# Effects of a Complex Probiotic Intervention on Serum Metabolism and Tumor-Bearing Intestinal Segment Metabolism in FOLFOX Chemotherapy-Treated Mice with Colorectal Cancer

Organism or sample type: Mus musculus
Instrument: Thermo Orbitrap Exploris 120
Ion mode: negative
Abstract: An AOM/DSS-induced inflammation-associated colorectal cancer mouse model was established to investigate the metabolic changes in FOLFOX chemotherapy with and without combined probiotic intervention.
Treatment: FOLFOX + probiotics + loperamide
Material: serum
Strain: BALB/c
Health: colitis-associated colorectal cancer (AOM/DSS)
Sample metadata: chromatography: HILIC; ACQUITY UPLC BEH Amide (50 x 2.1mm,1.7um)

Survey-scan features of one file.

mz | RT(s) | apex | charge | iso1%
289.086 | 103 | 6.4e5 | - | -
296.098 | 103 | 6.2e5 | - | -
217.029 | 103 | 6.1e5 | - | -
905.599 | 103 | 5.5e5 | 1 | 51
85.063 | 103 | 5.5e5 | - | -
151.948 | 103 | 5.4e5 | - | -
303.011 | 103 | 5.4e5 | - | -
75.008 | 103 | 5.3e5 | - | -
921.573 | 103 | 5.0e5 | 1 | 60
165.019 | 103 | 4.4e5 | - | -
230.024 | 103 | 4.2e5 | - | -
380.173 | 103 | 4.1e5 | - | -
119.034 | 103 | 3.9e5 | - | -
896.584 | 103 | 3.9e5 | - | -
135.894 | 103 | 3.7e5 | - | -
372.084 | 103 | 3.7e5 | - | -
157.061 | 103 | 3.6e5 | - | -
137.986 | 103 | 3.3e5 | - | -
271.154 | 103 | 3.3e5 | - | -
231.027 | 103 | 3.0e5 | - | -
215.001 | 103 | 3.0e5 | - | -
94.294 | 103 | 2.9e5 | - | -
85.175 | 103 | 2.4e5 | - | -
901.544 | 103 | 2.3e5 | - | -
285.206 | 103 | 1.5e6 | 1 | 20
395.099 | 103 | 1.5e6 | - | -
373.149 | 103 | 1.4e6 | - | -
883.618 | 103 | 1.2e6 | 1 | 57
311.222 | 103 | 1.0e6 | - | -
790.569 | 103 | 9.4e5 | - | -
250.107 | 103 | 8.6e5 | - | -
122.975 | 103 | 8.1e5 | - | -
191.019 | 103 | 7.7e5 | - | -
99.008 | 103 | 7.5e5 | - | -
823.520 | 103 | 6.1e5 | 1 | 54
793.479 | 103 | 5.2e5 | 1 | 39
185.021 | 103 | 5.1e5 | - | -
496.246 | 103 | 4.4e5 | - | -
227.043 | 103 | 4.4e5 | - | -
869.423 | 103 | 4.3e5 | - | -
871.422 | 103 | 4.3e5 | - | -
919.594 | 103 | 4.2e5 | - | -
163.039 | 103 | 4.1e5 | - | -
809.452 | 103 | 3.4e5 | - | -
945.563 | 103 | 3.1e5 | - | -
739.445 | 103 | 3.1e5 | - | -
323.221 | 103 | 3.0e5 | - | -
251.095 | 103 | 2.8e5 | - | -
229.011 | 103 | 2.7e5 | - | -
716.580 | 103 | 2.4e5 | - | -
121.944 | 103 | 2.3e5 | - | -
686.531 | 103 | 2.3e5 | - | -
198.017 | 103 | 2.2e5 | - | -
240.035 | 103 | 2.2e5 | - | -
223.996 | 103 | 2.1e5 | - | -
112.987 | 103 | 1.7e5 | - | -
88.388 | 103 | 1.7e5 | - | -
184.385 | 103 | 1.4e5 | - | -
762.540 | 104 | 1.8e6 | - | -
283.986 | 104 | 1.7e6 | - | -
226.011 | 104 | 1.5e6 | - | -
82.170 | 104 | 1.4e6 | - | -
298.069 | 104 | 1.4e6 | - | -
163.060 | 104 | 1.2e6 | - | -
617.271 | 104 | 9.8e5 | 1 | 31
279.134 | 104 | 7.5e5 | - | -
869.671 | 104 | 6.6e5 | 1 | 70
82.282 | 104 | 6.4e5 | - | -
81.725 | 104 | 5.6e5 | - | -
146.965 | 104 | 5.5e5 | - | -
228.008 | 104 | 5.3e5 | - | -
861.546 | 104 | 5.2e5 | - | -
84.951 | 104 | 5.2e5 | - | -
689.549 | 104 | 4.6e5 | - | -
843.657 | 104 | 4.5e5 | - | -
815.626 | 104 | 4.3e5 | - | -
546.391 | 104 | 3.7e5 | - | -
817.642 | 104 | 3.2e5 | 1 | 63
923.593 | 104 | 3.0e5 | - | -
803.629 | 104 | 2.9e5 | - | -
631.335 | 104 | 2.2e5 | - | -
200.032 | 104 | 2.1e5 | - | -
853.451 | 104 | 2.1e5 | - | -
781.479 | 104 | 1.9e5 | - | -
90.027 | 104 | 1.8e5 | - | -
787.594 | 105 | 2.0e6 | 1 | 54
822.510 | 105 | 7.0e5 | - | -
131.034 | 105 | 5.9e5 | - | -
838.484 | 105 | 4.7e5 | - | -
593.271 | 105 | 4.0e5 | - | -
192.958 | 105 | 4.0e5 | - | -
469.099 | 105 | 3.1e5 | - | -
142.050 | 105 | 2.8e5 | - | -
211.001 | 105 | 2.5e5 | - | -
261.087 | 105 | 2.5e5 | - | -
857.671 | 105 | 2.2e5 | - | -
329.151 | 105 | 2.2e5 | - | -
115.003 | 105 | 2.0e5 | - | -
775.594 | 105 | 1.1e6 | 1 | 45
415.159 | 105 | 1.1e6 | - | -
